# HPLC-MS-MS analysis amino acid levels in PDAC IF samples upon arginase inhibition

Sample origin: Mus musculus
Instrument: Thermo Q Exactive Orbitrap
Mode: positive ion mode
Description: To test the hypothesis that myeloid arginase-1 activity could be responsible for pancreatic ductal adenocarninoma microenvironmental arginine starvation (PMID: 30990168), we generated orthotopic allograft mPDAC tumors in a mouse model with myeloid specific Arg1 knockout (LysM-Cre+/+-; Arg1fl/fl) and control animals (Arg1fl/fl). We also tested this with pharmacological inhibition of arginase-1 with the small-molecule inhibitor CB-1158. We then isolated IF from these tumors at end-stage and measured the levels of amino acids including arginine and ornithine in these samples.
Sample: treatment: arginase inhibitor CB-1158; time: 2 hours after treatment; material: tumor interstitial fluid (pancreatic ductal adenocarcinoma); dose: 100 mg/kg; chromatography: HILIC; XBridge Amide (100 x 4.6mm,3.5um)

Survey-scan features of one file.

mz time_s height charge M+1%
142.031 630 5.1e4 - -
364.964 630 4.2e4 - -
181.980 630 3.5e4 - -
160.920 630 3.5e4 - -
196.878 632 1.0e5 - -
198.089 632 7.2e4 - -
160.133 633 9.4e4 - -
142.021 633 6.5e4 - -
310.040 635 7.1e4 - -
93.065 636 4.1e4 - -
276.155 638 1.3e5 - -
304.161 638 4.8e4 - -
179.994 638 4.6e4 - -
123.055 641 7.3e5 - -
217.938 641 8.6e4 - -
259.961 641 5.8e4 - -
288.058 642 1.4e5 - -
347.074 642 1.0e5 - -
369.055 642 4.9e4 - -
262.140 642 4.5e4 - -
228.037 644 3.0e5 - -
184.064 644 1.4e5 - -
326.013 644 1.0e5 - -
281.021 648 6.3e4 - -
244.011 650 2.1e5 - -
142.022 655 4.8e4 - -
184.061 656 6.8e4 - -
184.080 658 9.4e4 - -
242.126 658 5.4e4 - -
123.055 659 7.0e5 - -
399.144 659 2.0e5 - -
325.092 659 1.2e5 - -
484.276 659 4.3e4 - -
364.044 659 4.2e4 - -
143.081 659 3.7e4 - -
304.032 661 1.2e5 - -
242.642 661 1.0e5 - -
341.987 661 4.8e4 - -
184.065 662 1.8e5 - -
218.984 662 5.6e4 - -
207.058 664 1.8e5 - -
186.077 664 1.5e5 - -
184.103 664 3.9e4 - -
138.116 664 3.6e4 - -
184.082 665 1.5e5 - -
367.138 665 1.2e5 - -
264.013 665 7.4e4 - -
259.985 665 4.5e4 - -
164.074 667 2.1e5 - -
224.027 667 1.1e5 - -
199.001 667 8.1e4 - -
389.120 667 4.2e4 - -
184.162 667 4.2e4 - -
142.021 668 3.8e4 - -
262.050 671 6.8e4 - -
172.119 671 5.2e4 - -
279.005 671 4.9e4 - -
127.123 673 1.9e5 - -
282.041 673 8.0e4 - -
323.067 673 6.2e4 - -
347.334 673 4.6e4 - -
259.060 673 4.0e4 - -
200.996 673 3.5e4 - -
123.055 674 7.9e5 - -
183.986 676 3.4e4 - -
147.078 680 6.5e4 - -
125.000 680 5.1e4 - -
166.051 680 4.6e4 - -
184.066 682 1.7e5 - -
300.201 682 4.7e4 - -
301.969 682 3.5e4 - -
225.132 685 4.2e4 - -
294.929 687 4.3e4 - -
324.158 687 4.2e4 - -
123.055 688 7.6e5 - -
237.979 688 2.0e5 - -
155.087 688 9.1e4 - -
279.686 688 7.6e4 2 37
279.987 688 6.6e4 - -
337.145 688 5.1e4 - -
139.123 688 3.9e4 - -
168.123 688 3.9e4 - -
207.124 688 3.8e4 - -
183.984 688 3.5e4 - -
140.002 690 4.7e5 - -
149.128 690 2.7e5 - -
286.248 690 1.8e5 - -
172.133 690 4.8e4 - -
344.227 690 3.6e4 - -
98.975 690 3.4e4 - -
88.076 691 2.1e5 - -
434.891 691 9.7e4 - -
417.865 691 3.5e4 - -
351.157 694 4.6e4 - -
104.107 696 8.8e5 - -
153.090 696 2.7e5 - -
117.113 696 2.4e5 - -
196.952 696 8.2e4 - -
176.875 696 4.8e4 - -
302.243 699 4.7e4 - -
121.087 703 2.8e5 - -
258.004 703 5.7e4 - -
166.097 703 4.4e4 - -
280.096 703 3.8e4 - -
164.074 705 8.8e4 - -
282.048 705 8.5e4 - -
133.133 705 8.3e4 - -
204.147 705 7.3e4 - -
168.139 705 5.4e4 - -
255.058 705 5.0e4 - -
240.038 705 4.7e4 - -
320.078 705 3.8e4 - -
233.078 705 3.8e4 - -
139.123 706 4.1e4 - -
172.097 708 4.8e4 - -
140.166 709 4.0e5 - -
140.048 709 3.2e5 - -
122.109 709 1.4e5 - -
260.058 709 7.4e4 - -
478.237 709 6.6e4 - -
276.031 709 6.0e4 - -
180.062 709 4.9e4 - -
175.144 709 4.5e4 - -
140.126 711 3.6e5 - -
139.339 711 2.4e5 - -
238.076 711 2.2e5 - -
122.132 711 1.6e5 - -
345.154 711 1.2e5 - -
222.098 711 9.7e4 - -
298.022 711 9.6e4 - -
122.047 711 8.9e4 - -
122.714 711 7.5e4 - -
301.151 711 6.6e4 - -
359.148 711 6.6e4 - -
377.101 711 5.5e4 - -
260.066 711 5.0e4 - -
320.004 711 4.7e4 - -
252.144 711 4.7e4 - -
212.149 711 4.3e4 - -
383.111 711 4.0e4 - -
363.046 711 3.8e4 - -
341.064 711 3.4e4 - -
323.173 712 7.6e5 - -
140.101 712 7.5e5 - -
122.088 712 4.9e5 - -
140.117 712 3.7e5 - -
140.087 712 2.6e5 - -
140.884 712 2.4e5 - -
456.255 712 2.1e5 - -
216.019 712 2.0e5 - -
339.146 712 1.5e5 - -
361.128 712 1.3e5 - -
377.175 712 1.0e5 - -
260.107 712 9.9e4 - -
316.161 712 8.0e4 - -
303.108 712 7.3e4 - -
177.060 712 6.8e4 - -
212.160 712 6.3e4 - -
171.053 712 5.3e4 - -
301.084 712 4.7e4 - -
372.346 712 4.7e4 - -
140.167 714 4.8e5 - -
140.089 714 3.4e5 - -
139.337 714 2.0e5 - -
140.152 714 1.8e5 - -
122.037 714 1.6e5 - -
140.061 714 1.3e5 - -
122.069 714 1.2e5 - -
134.094 714 1.1e5 - -
121.457 714 7.2e4 - -
421.149 714 5.9e4 - -
184.097 714 5.6e4 - -
141.109 714 4.0e4 - -
70.065 715 5.7e5 - -
122.089 715 5.1e5 1 11
140.097 715 3.2e5 - -
122.101 715 2.3e5 - -
122.133 715 1.9e5 - -
122.078 715 1.9e5 - -
140.881 715 1.7e5 - -
140.121 715 1.5e5 - -
122.072 715 1.3e5 - -
122.075 715 1.3e5 - -
140.124 715 1.2e5 - -
122.121 715 1.1e5 - -
140.078 715 8.0e4 - -
140.144 715 7.0e4 - -
122.716 715 6.3e4 - -
140.138 715 6.1e4 - -
253.167 715 4.7e4 - -
200.045 717 7.0e5 - -
140.049 717 4.8e5 - -
140.118 717 2.9e5 - -
140.095 717 2.4e5 - -
198.161 717 2.1e5 - -
74.072 717 1.8e5 - -
104.087 717 1.4e5 - -
141.112 717 1.2e5 - -
428.285 717 9.6e4 - -
273.978 717 7.3e4 - -
